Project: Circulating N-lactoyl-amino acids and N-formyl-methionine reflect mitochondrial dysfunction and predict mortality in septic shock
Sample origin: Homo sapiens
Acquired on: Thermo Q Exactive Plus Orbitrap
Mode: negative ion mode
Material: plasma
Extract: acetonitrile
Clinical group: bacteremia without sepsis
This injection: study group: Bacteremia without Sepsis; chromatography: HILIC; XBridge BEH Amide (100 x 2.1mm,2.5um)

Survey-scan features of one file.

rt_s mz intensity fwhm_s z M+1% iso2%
131 176.905 3.3e4 13 - - -
131 181.928 3.0e4 10 - - -
131 373.102 2.9e4 13 - - -
131 136.878 2.4e4 16 - - -
133 161.009 7.9e4 14 - - -
133 230.978 6.7e4 8 - - -
133 232.975 5.6e4 10 - - -
133 257.078 5.1e4 12 - - -
133 91.056 4.7e4 16 - - -
133 622.252 4.0e4 13 - - -
133 416.022 3.2e4 51 - - -
134 554.365 9.7e4 17 - - -
134 529.181 6.8e4 13 - - -
134 510.254 5.3e4 18 - - -
134 255.621 2.8e4 8 - - -
134 405.265 2.5e4 19 - - -
135 151.051 4.0e5 11 1 7 -
135 244.968 1.0e5 8 - - -
135 246.966 9.6e4 10 - - -
135 541.335 6.3e4 28 - - -
135 199.134 2.7e4 22 - - -
135 657.276 2.3e4 21 - - -
136 111.020 2.3e5 13 - - -
136 319.005 6.7e4 8 - - -
136 165.894 3.8e4 17 - - -
136 115.015 3.0e4 12 - - -
136 106.047 2.6e4 15 - - -
136 101.021 2.4e4 12 - - -
138 556.353 3.8e5 25 - - -
138 136.892 2.4e5 6 - - -
138 114.936 2.2e5 54 - - -
138 426.055 9.8e4 23 - - -
138 135.895 7.9e4 6 - - -
138 321.002 5.2e4 7 - - -
138 132.900 4.8e4 5 - - -
138 535.315 3.9e4 24 - - -
138 158.989 3.0e4 42 - - -
139 124.040 2.3e5 17 - - -
139 105.038 8.7e4 17 - - -
139 140.986 5.6e4 15 - - -
139 656.274 5.2e4 38 - - -
139 554.392 4.6e4 25 - - -
139 183.027 4.4e4 15 - - -
139 102.010 3.4e4 86 - - -
139 211.084 3.3e4 11 - - -
139 204.818 2.8e4 7 - - -
139 503.299 2.5e4 15 - - -
139 74.033 2.4e4 43 - - -
139 527.298 2.3e4 16 - - -
139 143.046 2.2e4 10 - - -
140 267.124 5.0e5 16 1 16 -
140 480.310 4.4e5 23 - - -
140 174.056 4.4e5 19 1 10 -
140 167.083 3.0e5 13 1 8 -
140 97.041 2.2e5 114 - - -
140 106.044 1.4e5 15 - - -
140 275.056 6.3e4 11 - - -
140 176.817 4.8e4 9 - - -
140 194.046 4.0e4 19 - - -
140 180.813 3.9e4 9 - - -
140 140.072 3.8e4 12 - - -
140 103.029 2.9e4 13 - - -
140 113.061 2.6e4 40 - - -
140 178.062 2.4e4 46 - - -
140 103.957 2.4e4 17 - - -
140 218.046 2.3e4 12 - - -
140 433.237 2.3e4 10 - - -
141 129.019 3.4e5 16 - - -
141 178.815 7.4e4 9 - - -
141 596.358 6.1e4 13 1 37 -
141 239.079 6.0e4 12 - - -
141 180.013 3.7e4 14 - - -
141 78.959 3.1e4 25 - - -
142 228.161 9.0e4 15 - - -
142 175.098 5.1e4 24 - - -
142 277.156 4.1e4 20 - - -
142 181.054 3.7e4 9 - - -
142 578.309 2.9e4 17 - - -
142 139.051 2.9e4 95 - - -
142 640.309 2.4e4 11 - - -
142 410.240 2.3e4 18 - - -
144 204.067 3.3e5 21 1 11 -
144 478.295 3.1e5 20 1 32 -
144 552.331 1.7e5 28 - - -
144 530.302 1.6e5 16 1 24 26
144 481.313 1.1e5 26 - - -
144 540.366 8.2e4 25 1 37 -
144 503.323 6.3e4 29 - - -
144 502.295 5.8e4 18 - - -
144 636.350 4.6e4 19 - - -
144 491.240 4.1e4 15 - - -
144 431.219 4.0e4 14 - - -
144 201.070 2.7e4 9 - - -
144 241.076 2.5e4 9 - - -
144 454.285 2.3e4 15 - - -
145 130.066 2.7e5 17 - - -
145 638.330 2.7e4 14 - - -
146 309.055 3.4e4 12 - - -
146 135.097 3.1e4 16 - - -
147 113.024 1.5e5 11 - - -
